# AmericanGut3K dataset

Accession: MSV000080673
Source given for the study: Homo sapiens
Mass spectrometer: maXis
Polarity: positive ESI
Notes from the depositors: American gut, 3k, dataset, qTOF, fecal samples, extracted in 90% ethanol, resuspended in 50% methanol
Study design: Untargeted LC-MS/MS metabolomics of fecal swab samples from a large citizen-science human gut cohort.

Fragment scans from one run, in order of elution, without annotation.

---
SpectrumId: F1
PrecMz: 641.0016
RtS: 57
ms2:
  212.9112: 487
  252.9254: 682
  263.8074: 999
  290.0066: 634
  424.6843: 463
  474.7557: 463
  491.7955: 536
  511.7545: 439
  537.9600: 390
  543.0138: 487
  568.7217: 390
  568.8771: 585
  595.7274: 512
  600.2172: 487
  602.0139: 414
  603.0288: 560
  621.7969: 439
  637.9880: 487

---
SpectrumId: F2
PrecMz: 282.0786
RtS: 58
ms2:
  123.1153: 27
  154.0634: 32
  167.0736: 44
  168.9935: 38
  182.0611: 167
  183.0572: 35
  184.0717: 39
  194.0640: 27
  210.0578: 237
  210.0868: 120
  211.0941: 47
  213.8959: 29
  219.9208: 28
  238.0884: 428
  239.0890: 94
  247.2539: 39
  265.1926: 30
  282.0768: 999

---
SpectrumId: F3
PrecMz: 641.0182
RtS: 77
ms2:
  213.9707: 424
  308.9903: 439
  351.9264: 545
  371.8419: 500
  373.9597: 333
  390.4737: 363
  436.8972: 424
  450.8194: 363
  465.2182: 666
  547.7289: 454
  582.0490: 757
  583.3404: 530
  596.8298: 454
  597.9500: 333
  602.0325: 999
  610.7868: 333
  622.0701: 439
  635.6978: 379

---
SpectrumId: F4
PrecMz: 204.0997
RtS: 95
ms2:
  114.9725: 44
  115.9817: 47
  125.0599: 55
  146.0635: 60
  163.9433: 99
  176.1067: 316
  177.1147: 44
  179.9614: 58
  180.9854: 50
  196.9213: 58
  204.1019: 999

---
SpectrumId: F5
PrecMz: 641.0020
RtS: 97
ms2:
  306.8669: 158
  328.8361: 193
  330.1582: 333
  358.9517: 184
  425.2764: 193
  446.0068: 254
  452.4530: 263
  490.8502: 149
  510.9620: 193
  524.3594: 184
  564.0867: 166
  574.8534: 166
  602.0201: 166
  603.0591: 184
  626.9203: 394
  638.9810: 158
  639.0234: 202
  641.0040: 999

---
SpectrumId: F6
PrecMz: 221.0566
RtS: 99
ms2:
  133.1054: 100
  150.9554: 105
  152.9632: 78
  155.9330: 92
  185.0897: 58
  186.0927: 216
  196.9647: 78
  206.9795: 78
  208.0358: 53
  213.0140: 64
  214.9755: 89
  216.9681: 64
  221.0581: 999

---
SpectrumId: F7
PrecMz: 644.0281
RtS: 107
ms2:
  135.0389: 534
  295.9534: 604
  338.9833: 418
  346.8407: 557
  415.9787: 488
  424.7642: 418
  426.7787: 859
  483.1003: 650
  545.9442: 511
  562.0118: 418
  575.8093: 464
  578.1422: 650
  602.0321: 650
  641.0038: 999

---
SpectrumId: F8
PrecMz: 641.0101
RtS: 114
ms2:
  131.9599: 338
  150.9985: 411
  207.9622: 250
  238.9788: 279
  243.9370: 279
  268.9284: 485
  274.9377: 411
  386.8508: 250
  403.7876: 323
  471.8193: 264
  542.0026: 279
  577.9812: 353
  583.8112: 397
  596.4624: 264
  602.0196: 999
  603.0418: 455
  607.1387: 397
  622.0397: 397

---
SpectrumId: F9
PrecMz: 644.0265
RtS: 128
ms2:
  347.0590: 250
  351.9593: 226
  408.0899: 333
  435.4253: 285
  449.0223: 357
  502.6773: 250
  518.0223: 440
  538.0154: 250
  549.6395: 309
  582.0125: 238
  583.7182: 369
  585.2053: 357
  602.0073: 309
  619.9690: 238
  622.0242: 559
  640.8845: 273
  641.0190: 999
  641.4935: 238

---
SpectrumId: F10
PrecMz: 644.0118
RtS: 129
ms2:
  268.9816: 34
  333.9464: 28
  371.9668: 33
  374.1680: 25
  393.9644: 32
  401.0087: 27
  458.0013: 27
  484.7503: 34
  519.0026: 24
  562.0136: 23
  565.1802: 29
  581.9860: 48
  582.8339: 24
  602.0192: 56
  603.9277: 39
  641.0115: 139
  641.4993: 24
  644.0101: 999

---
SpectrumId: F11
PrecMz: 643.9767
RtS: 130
ms2:
  131.0011: 289
  247.9339: 313
  313.9474: 289
  382.8621: 277
  387.8368: 253
  460.8280: 361
  484.8198: 325
  518.0154: 265
  526.7525: 289
  550.7482: 337
  563.0194: 265
  567.7734: 277
  572.7740: 409
  574.8994: 337
  599.7422: 265
  602.0176: 686
  622.0293: 337
  641.0004: 999

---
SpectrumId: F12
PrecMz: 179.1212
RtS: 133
ms2:
  91.0572: 716
  119.0506: 999
  135.0123: 754
  155.9343: 735

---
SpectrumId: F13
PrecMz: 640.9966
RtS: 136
ms2:
  101.0059: 287
  211.9297: 163
  216.8605: 217
  292.8477: 139
  331.1288: 217
  337.2039: 248
  390.1538: 201
  455.9860: 163
  495.9955: 170
  515.1361: 356
  535.6889: 170
  549.0062: 139
  551.9696: 186
  552.9796: 139
  559.7946: 147
  598.9269: 147
  607.1496: 170
  640.9987: 999

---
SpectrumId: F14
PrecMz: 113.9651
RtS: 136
ms2:
  90.9479: 999
  108.9597: 132
  113.9638: 597

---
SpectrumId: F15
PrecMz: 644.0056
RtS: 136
ms2:
  117.0694: 44
  247.9297: 48
  308.8489: 44
  311.2194: 42
  324.9008: 44
  331.9661: 50
  360.0328: 61
  360.2586: 65
  465.9560: 44
  516.9388: 46
  556.7673: 65
  564.8667: 44
  601.9761: 52
  602.0146: 65
  622.0032: 44
  639.8337: 48
  641.0075: 188
  644.0061: 999

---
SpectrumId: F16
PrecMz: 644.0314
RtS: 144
ms2:
  144.1067: 421
  349.1631: 491
  355.0417: 385
  360.0088: 368
  391.8803: 421
  455.9872: 561
  490.0174: 368
  518.0059: 438
  527.1230: 421
  545.7651: 350
  548.9556: 368
  579.9911: 350
  595.9644: 403
  601.9448: 368
  602.0369: 788
  615.8777: 491
  641.0074: 999
  641.1409: 491

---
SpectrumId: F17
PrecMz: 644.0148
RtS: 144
ms2:
  132.9795: 54
  169.0477: 40
  198.9582: 38
  309.9545: 38
  381.9158: 38
  405.2116: 57
  407.8841: 40
  442.0732: 56
  482.1998: 52
  595.8733: 38
  602.0195: 179
  617.8900: 42
  627.1034: 38
  640.5413: 40
  640.9988: 104
  641.3004: 42
  641.5174: 49
  644.0095: 999

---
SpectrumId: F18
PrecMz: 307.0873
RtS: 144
ms2:
  98.0450: 48
  109.0462: 53
  123.0793: 230
  124.0852: 78
  136.0402: 131
  166.0191: 51
  184.0078: 131
  192.1040: 53
  204.0462: 202
  209.1369: 50
  241.1067: 73
  253.0709: 50
  257.8967: 79
  264.0549: 55
  282.1356: 48
  305.1523: 76
  305.1922: 68
  307.0885: 999

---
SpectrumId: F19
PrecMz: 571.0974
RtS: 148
ms2:
  279.0902: 60
  293.0134: 259
  301.0729: 999
  302.0757: 174
  303.0724: 73

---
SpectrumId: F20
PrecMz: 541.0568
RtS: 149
ms2:
  156.0116: 454
  271.0316: 999
  272.0339: 135
  273.0279: 86

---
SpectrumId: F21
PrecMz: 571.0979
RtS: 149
ms2:
  293.0154: 190
  301.0724: 999
  302.0769: 115

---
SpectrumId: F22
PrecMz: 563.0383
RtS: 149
ms2:
  156.0116: 87
  271.0314: 141
  293.0138: 999
  294.0165: 108
  295.0122: 77
  311.0273: 75
  363.0119: 58

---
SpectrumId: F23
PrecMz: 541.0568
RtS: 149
ms2:
  156.0114: 474
  271.0319: 999
  272.0333: 122
  273.0301: 91

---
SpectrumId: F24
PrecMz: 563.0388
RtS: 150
ms2:
  271.0311: 112
  293.0132: 999
  294.0177: 111
  295.0107: 103
  311.0230: 60
  345.0054: 53

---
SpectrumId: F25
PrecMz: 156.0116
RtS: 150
ms2:
  92.0476: 959
  107.9122: 64
  108.0172: 80
  108.0451: 553
  108.1409: 48
  109.0462: 90
  110.0600: 122
  115.9616: 53
  125.0049: 48
  138.0578: 109
  156.0132: 999

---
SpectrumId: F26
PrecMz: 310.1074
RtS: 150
ms2:
  124.0875: 25
  182.0629: 175
  203.1554: 23
  210.0555: 110
  210.0933: 97
  238.0873: 575
  239.0858: 76
  282.0774: 146
  308.0178: 25
  310.1089: 999

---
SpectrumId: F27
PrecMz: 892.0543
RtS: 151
ms2:
  156.0128: 319
  177.9745: 45
  247.9355: 47
  271.0316: 505
  272.0354: 176
  273.0285: 47
  291.9788: 65
  292.9237: 64
  293.0091: 78
  311.9495: 68
  314.9964: 68
  393.9758: 62
  413.9806: 70
  455.9852: 61
  476.0018: 64
  622.0278: 999
  623.0387: 283
  624.0367: 54

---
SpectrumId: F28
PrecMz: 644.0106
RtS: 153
ms2:
  123.9976: 67
  288.0102: 67
  290.1386: 80
  443.7445: 86
  461.1112: 70
  499.9797: 121
  509.0593: 127
  521.7762: 73
  524.0858: 67
  534.8857: 60
  543.0479: 121
  552.6754: 89
  568.6555: 89
  610.4288: 99
  620.7554: 64
  628.9315: 73
  641.0006: 185
  644.0135: 999

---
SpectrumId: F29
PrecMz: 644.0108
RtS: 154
ms2:
  185.9531: 48
  247.9408: 57
  299.0867: 48
  454.8657: 48
  482.8936: 57
  502.8334: 44
  517.4674: 71
  518.0088: 84
  519.3544: 55
  563.9067: 48
  570.8298: 50
  583.7648: 69
  597.9987: 63
  602.0268: 113
  622.0280: 86
  640.9953: 111
  642.2338: 46
  644.0102: 999

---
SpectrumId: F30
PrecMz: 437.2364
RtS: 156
ms2:
  189.0579: 68
  227.2007: 68
  249.0402: 56
  250.9371: 65
  291.7798: 79
  317.1407: 50
  352.9081: 153
  353.9693: 56
  355.2102: 59
  374.3726: 82
  398.2310: 50
  400.8185: 85
  414.2617: 62
  414.8660: 62
  416.9644: 71
  425.0525: 53
  431.7195: 50
  437.2387: 999

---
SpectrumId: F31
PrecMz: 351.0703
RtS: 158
ms2:
  79.0520: 45
  173.0936: 297
  174.9037: 39
  180.0806: 39
  199.1691: 73
  201.0814: 39
  205.0868: 220
  244.0639: 56
  247.9440: 58
  271.9378: 44
  287.1152: 103
  295.0386: 63
  327.1827: 40
  328.9897: 42
  341.8684: 54
  348.0093: 45
  349.1822: 114
  351.0689: 999

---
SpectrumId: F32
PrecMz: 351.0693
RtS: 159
ms2:
  173.0944: 115
  188.9262: 53
  205.0806: 51
  206.0057: 83
  207.9557: 51
  219.1067: 77
  222.9424: 85
  227.2060: 64
  249.0072: 66
  292.9035: 43
  316.1264: 55
  335.9997: 51
  337.9921: 64
  347.9979: 51
  348.7391: 79
  349.1372: 92
  349.1856: 53
  351.0643: 999

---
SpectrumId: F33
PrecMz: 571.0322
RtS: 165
ms2:
  156.0118: 577
  157.0143: 47
  285.0211: 999
  286.0237: 128
  287.0182: 358

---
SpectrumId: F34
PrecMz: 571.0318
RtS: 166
ms2:
  156.0116: 494
  157.0145: 45
  285.0210: 999
  286.0243: 140
  287.0178: 358
  288.0215: 46

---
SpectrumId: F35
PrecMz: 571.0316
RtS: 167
ms2:
  156.0116: 509
  157.0159: 42
  285.0214: 999
  286.0258: 136
  287.0191: 314

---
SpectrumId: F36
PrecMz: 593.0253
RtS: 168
ms2:
  238.9829: 65
  241.9862: 63
  268.9341: 90
  284.8748: 65
  285.0229: 57
  287.0236: 112
  307.0075: 999
  308.0033: 106
  309.0001: 547
  310.0031: 120
  325.0098: 120
  330.9729: 52
  380.9973: 54
  396.9681: 90
  446.9979: 82
  457.1644: 57
  490.9599: 63
  571.9482: 57

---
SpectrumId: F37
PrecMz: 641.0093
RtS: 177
ms2:
  174.8790: 338
  204.9522: 441
  269.9378: 309
  311.9521: 353
  316.0843: 323
  334.3976: 382
  339.1043: 529
  359.2470: 323
  360.9419: 397
  438.8081: 441
  462.4855: 338
  465.0538: 558
  509.5404: 382
  540.8548: 529
  573.5909: 543
  589.5501: 441
  624.9719: 382
  641.0059: 999

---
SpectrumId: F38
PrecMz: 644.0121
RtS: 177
ms2:
  100.9393: 63
  207.0090: 85
  322.9757: 52
  390.0059: 66
  400.9975: 74
  435.9733: 61
  438.0625: 85
  443.1207: 66
  453.9853: 72
  542.0015: 72
  554.0255: 80
  570.7094: 88
  602.0146: 77
  603.0272: 69
  620.0929: 66
  641.2577: 61
  641.9979: 102
  644.0095: 999

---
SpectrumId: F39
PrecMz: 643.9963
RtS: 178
ms2:
  189.0414: 302
  220.9382: 289
  223.0413: 355
  247.9317: 289
  267.9435: 473
  283.2534: 407
  292.2460: 355
  310.9122: 276
  311.9398: 486
  355.9428: 434
  478.7475: 421
  489.7061: 368
  519.0359: 289
  522.0079: 460
  585.9498: 565
  602.0308: 999
  603.0080: 342
  617.6576: 355

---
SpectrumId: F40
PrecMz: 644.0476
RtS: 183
ms2:
  213.0562: 394
  254.8388: 289
  284.8896: 289
  295.9818: 434
  322.8804: 421
  351.9668: 329
  361.1257: 316
  392.9825: 329
  430.6607: 578
  535.0967: 605
  542.8898: 316
  595.0712: 381
  601.5123: 302
  602.0226: 776
  603.0100: 289
  623.0371: 316
  641.0053: 999
  641.4966: 973

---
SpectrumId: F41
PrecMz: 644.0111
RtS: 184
ms2:
  221.1183: 68
  230.2090: 71
  245.9302: 68
  281.9081: 61
  301.1718: 106
  314.2197: 71
  375.2007: 71
  387.1695: 71
  393.9656: 61
  528.9440: 81
  562.0210: 110
  583.0161: 81
  602.0392: 174
  604.0111: 90
  605.4794: 61
  641.0093: 61
  642.0081: 87
  644.0092: 999

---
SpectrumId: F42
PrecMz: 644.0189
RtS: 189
ms2:
  124.9920: 77
  204.9714: 80
  226.9502: 60
  306.9725: 63
  320.0197: 90
  328.8558: 63
  453.0032: 80
  467.8191: 67
  474.8661: 80
  476.0031: 73
  502.9894: 80
  504.9676: 70
  550.2834: 133
  602.0266: 93
  603.7054: 83
  615.9051: 133
  641.0069: 363
  644.0097: 999

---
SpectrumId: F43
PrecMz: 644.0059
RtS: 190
ms2:
  164.9340: 71
  215.0731: 78
  274.9224: 66
  295.1127: 68
  305.0987: 83
  349.4141: 81
  358.9722: 61
  568.0045: 68
  579.9788: 96
  602.0261: 144
  602.9597: 63
  604.9252: 63
  632.8177: 58
  633.2322: 71
  640.1343: 71
  641.5109: 281
  642.2734: 71
  644.0107: 999

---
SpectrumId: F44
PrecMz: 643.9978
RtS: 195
ms2:
  171.9617: 536
  238.0446: 609
  247.8952: 658
  255.0762: 633
  321.0363: 585
  328.8266: 560
  331.9479: 658
  406.9987: 536
  449.7816: 999
  506.8430: 536
  563.9451: 560
  602.0206: 853
  622.0270: 585
  625.2039: 536
  641.2339: 755
  641.5156: 780
  641.9802: 682
  642.3937: 536

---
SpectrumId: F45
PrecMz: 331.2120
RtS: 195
ms2:
  127.0703: 68
  164.1048: 65
  167.0643: 65
  175.0925: 79
  203.0308: 52
  205.9456: 52
  224.1222: 87
  227.1980: 169
  244.9715: 52
  260.0613: 49
  264.0682: 65
  264.8687: 52
  285.9116: 65
  302.0527: 54
  309.0072: 54
  329.1949: 207
  331.2106: 999

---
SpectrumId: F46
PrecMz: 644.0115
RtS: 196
ms2:
  100.9478: 69
  245.9368: 83
  274.9742: 93
  298.9088: 107
  351.9600: 65
  366.8345: 65
  420.0509: 76
  442.9597: 69
  447.8935: 76
  465.8885: 76
  509.9889: 69
  550.7921: 76
  552.9634: 76
  562.0041: 69
  568.7449: 79
  637.9737: 96
  640.9937: 96
  644.0095: 999

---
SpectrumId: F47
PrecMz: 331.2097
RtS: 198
ms2:
  141.0924: 13
  147.0514: 18
  150.1345: 10
  191.8708: 13
  201.0865: 13
  218.0516: 10
  223.2565: 13
  227.1834: 10
  238.7999: 11
  266.7749: 11
  269.9604: 15
  295.1348: 10
  302.1042: 18
  307.1316: 13
  307.1990: 16
  329.1040: 11
  329.1912: 118
  331.2103: 999

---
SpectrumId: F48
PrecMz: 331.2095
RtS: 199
ms2:
  118.0920: 19
  140.0660: 11
  187.1142: 11
  215.1288: 14
  220.9162: 17
  235.9023: 8
  301.3334: 20
  308.9149: 13
  329.1953: 105
  329.2376: 12
  331.2104: 999

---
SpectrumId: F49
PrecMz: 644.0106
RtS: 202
ms2:
  193.0717: 98
  206.8866: 112
  233.7835: 71
  247.9305: 115
  272.0612: 78
  332.9992: 75
  408.7569: 75
  510.6588: 98
  523.0073: 95
  543.0119: 71
  545.0278: 88
  562.0132: 61
  594.7213: 54
  597.0003: 91
  602.0311: 227
  613.9546: 68
  641.0079: 383
  644.0145: 999

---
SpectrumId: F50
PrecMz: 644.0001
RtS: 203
ms2:
  178.9827: 333
  184.9049: 260
  206.2009: 354
  230.9844: 250
  252.0409: 270
  318.6787: 323
  464.9026: 291
  475.9921: 323
  496.7246: 333
  540.0043: 270
  543.9396: 593
  554.9823: 312
  572.9690: 270
  599.2385: 270
  602.0249: 999
  641.0101: 364
  641.5005: 718
  642.0846: 323

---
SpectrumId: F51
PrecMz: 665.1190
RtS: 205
ms2:
  169.1968: 82
  222.0497: 69
  225.0228: 79
  252.9995: 82
  273.1047: 84
  311.0780: 105
  333.0674: 121
  351.0410: 90
  352.0346: 137
  355.0447: 999
  356.0456: 280
  357.0441: 121
  365.0055: 74
  373.0613: 76
  385.0472: 113
  645.1044: 208
  647.1223: 105
  665.1241: 140

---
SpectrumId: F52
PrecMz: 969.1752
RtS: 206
ms2:
  311.0840: 258
  312.0908: 43
  333.0653: 47
  349.0265: 150
  355.0449: 267
  367.0384: 143
  371.0327: 47
  385.0091: 44
  385.0483: 477
  386.0520: 142
  387.0442: 78
  513.5727: 43
  659.1052: 999
  660.1070: 304
  660.6002: 41
  661.1016: 193
  677.1212: 52

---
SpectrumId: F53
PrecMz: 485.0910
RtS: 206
ms2:
  156.0768: 240
  173.0810: 161
  241.9418: 54
  245.1029: 58
  311.0787: 999
  312.0884: 183
  313.0766: 52
  330.0401: 60
  332.9984: 82
  341.0286: 58
  367.0435: 90
  368.0402: 65
  370.0330: 64
  385.0478: 683
  386.0556: 147
  387.0210: 54
  388.0403: 56
  403.0565: 79

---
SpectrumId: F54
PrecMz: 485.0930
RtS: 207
ms2:
  129.0672: 62
  156.0108: 111
  156.0779: 143
  250.0129: 70
  310.9724: 67
  311.0812: 999
  312.0854: 80
  313.0847: 65
  329.9787: 68
  330.0569: 86
  341.0217: 72
  349.0333: 63
  367.0359: 156
  369.0199: 63
  370.0211: 65
  385.0480: 498
  387.0389: 98
  389.0467: 67

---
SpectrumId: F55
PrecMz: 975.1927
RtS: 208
ms2:
  333.0556: 107
  355.0432: 999
  356.0467: 238
  357.0405: 60
  373.0454: 40
  665.0262: 40
  665.1187: 139
  666.1219: 73

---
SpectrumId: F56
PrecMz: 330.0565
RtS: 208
ms2:
  105.0662: 519
  156.0116: 442
  165.1008: 557
  170.0112: 346
  221.0270: 442
  231.9994: 538
  251.1690: 519
  256.9483: 365
  257.1006: 519
  263.0546: 327
  270.2792: 999
  288.9238: 365
  301.0249: 346
  311.0800: 634
  318.9927: 615
  326.9019: 423

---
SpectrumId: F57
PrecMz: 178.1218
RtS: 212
ms2:
  91.0543: 186
  119.0507: 279
  136.9278: 93
  146.0732: 70
  156.9763: 51
  172.9524: 54
  178.1248: 999

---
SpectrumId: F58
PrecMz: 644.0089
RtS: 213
ms2:
  151.9920: 110
  153.0152: 85
  193.9078: 59
  203.0340: 79
  206.9672: 59
  233.9874: 69
  288.9295: 59
  450.4902: 77
  513.9446: 67
  541.8127: 85
  574.0372: 85
  594.8956: 97
  602.0057: 77
  614.1421: 102
  617.9620: 74
  622.5713: 69
  640.9852: 166
  644.0089: 999

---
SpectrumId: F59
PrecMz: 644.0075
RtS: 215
ms2:
  181.0150: 48
  194.0044: 96
  265.9135: 54
  347.0443: 70
  380.7679: 58
  504.3596: 60
  529.1547: 84
  533.5433: 78
  585.9741: 60
  595.5027: 64
  596.5215: 56
  602.0133: 194
  620.9662: 50
  640.8063: 64
  641.2286: 50
  641.7397: 50
  642.2480: 74
  644.0113: 999

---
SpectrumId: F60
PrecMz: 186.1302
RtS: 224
ms2:
  75.0254: 199
  79.0210: 55
  93.0381: 90
  105.0670: 52
  107.0504: 88
  124.0843: 55
  127.0920: 280
  135.0819: 67
  145.1077: 88
  145.9599: 52
  146.1079: 50
  158.9854: 77
  163.1145: 999
  164.1234: 126
  181.1262: 281
  182.1297: 122
  184.0328: 55
  186.1296: 126

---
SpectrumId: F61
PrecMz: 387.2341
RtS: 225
ms2:
  79.0198: 74
  106.8661: 111
  149.1299: 87
  182.9496: 84
  227.0691: 96
  242.1126: 68
  247.0436: 77
  265.0617: 96
  292.9217: 80
  305.0625: 59
  315.2099: 80
  319.6932: 105
  370.2009: 71
  370.2929: 87
  380.1318: 49
  384.7777: 133
  387.2367: 999

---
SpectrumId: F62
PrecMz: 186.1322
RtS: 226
ms2:
  79.0235: 43
  89.0409: 58
  93.0338: 55
  107.0564: 79
  127.0927: 171
  132.0988: 43
  136.9508: 77
  139.0836: 43
  145.1031: 191
  163.0014: 41
  163.1152: 999
  164.1193: 113
  176.9240: 48
  181.1257: 336
  182.1252: 96
  183.1230: 75
  186.1283: 99

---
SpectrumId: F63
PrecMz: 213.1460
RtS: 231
ms2:
  124.8997: 63
  132.0428: 63
  149.9403: 176
  150.0978: 98
  162.0070: 52
  174.9441: 92
  190.9553: 52
  195.1191: 63
  201.9442: 141
  213.1447: 999

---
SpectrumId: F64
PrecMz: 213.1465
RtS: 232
ms2:
  131.9244: 48
  149.9393: 64
  160.0284: 41
  172.9602: 46
  195.1253: 153
  213.1458: 999

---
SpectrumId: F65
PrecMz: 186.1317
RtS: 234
ms2:
  79.0209: 43
  89.0398: 48
  95.0158: 42
  117.9808: 52
  127.0924: 117
  145.1038: 323
  145.9353: 43
  162.0075: 94
  163.1155: 999
  164.1195: 42
  165.1121: 42
  181.1243: 300
  181.9468: 118
  186.1324: 251

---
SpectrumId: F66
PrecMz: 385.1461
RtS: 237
ms2:
  95.0600: 39
  115.0771: 43
  125.0905: 65
  137.0974: 49
  189.1556: 52
  198.1049: 421
  199.1080: 64
  200.1188: 241
  214.0965: 290
  242.0013: 41
  242.9451: 46
  262.0627: 47
  290.9456: 52
  303.1895: 41
  317.0015: 46
  329.3290: 54
  380.9902: 41
  385.1466: 999

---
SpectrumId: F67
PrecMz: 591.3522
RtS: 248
ms2:
  191.0856: 42
  233.1347: 109
  278.1907: 999
  279.1946: 194

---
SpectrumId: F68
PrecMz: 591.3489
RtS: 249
ms2:
  233.1319: 118
  278.1918: 999
  279.1938: 231

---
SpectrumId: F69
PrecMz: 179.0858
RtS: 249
ms2:
  91.0521: 71
  98.9829: 58
  119.0495: 55
  122.1060: 63
  124.1391: 60
  125.0577: 69
  136.9245: 71
  165.0593: 58
  172.9587: 63
  179.0870: 999

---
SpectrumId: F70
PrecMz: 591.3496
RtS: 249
ms2:
  233.1329: 126
  278.1916: 999
  279.1940: 177

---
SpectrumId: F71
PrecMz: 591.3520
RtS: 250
ms2:
  233.1340: 100
  278.1900: 999
  279.1942: 194

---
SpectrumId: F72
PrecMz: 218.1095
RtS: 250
ms2:
  146.9645: 149
  150.9723: 144
  165.1195: 139
  181.9423: 107
  200.1530: 93
  203.0822: 553
  204.0886: 111
  211.0032: 130
  215.0898: 93
  218.1081: 999

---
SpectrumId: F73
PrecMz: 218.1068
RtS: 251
ms2:
  160.0087: 63
  171.0759: 51
  176.0238: 63
  177.0977: 41
  188.9736: 48
  190.9612: 48
  192.8940: 68
  195.0148: 48
  202.0740: 87
  203.0829: 264
  204.0841: 65
  212.9899: 53
  215.0810: 73
  216.0811: 39
  218.1069: 999

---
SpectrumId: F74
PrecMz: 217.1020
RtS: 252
ms2:
  120.9645: 60
  139.0860: 65
  201.0920: 62
  203.0923: 89
  215.0921: 51
  217.1042: 999
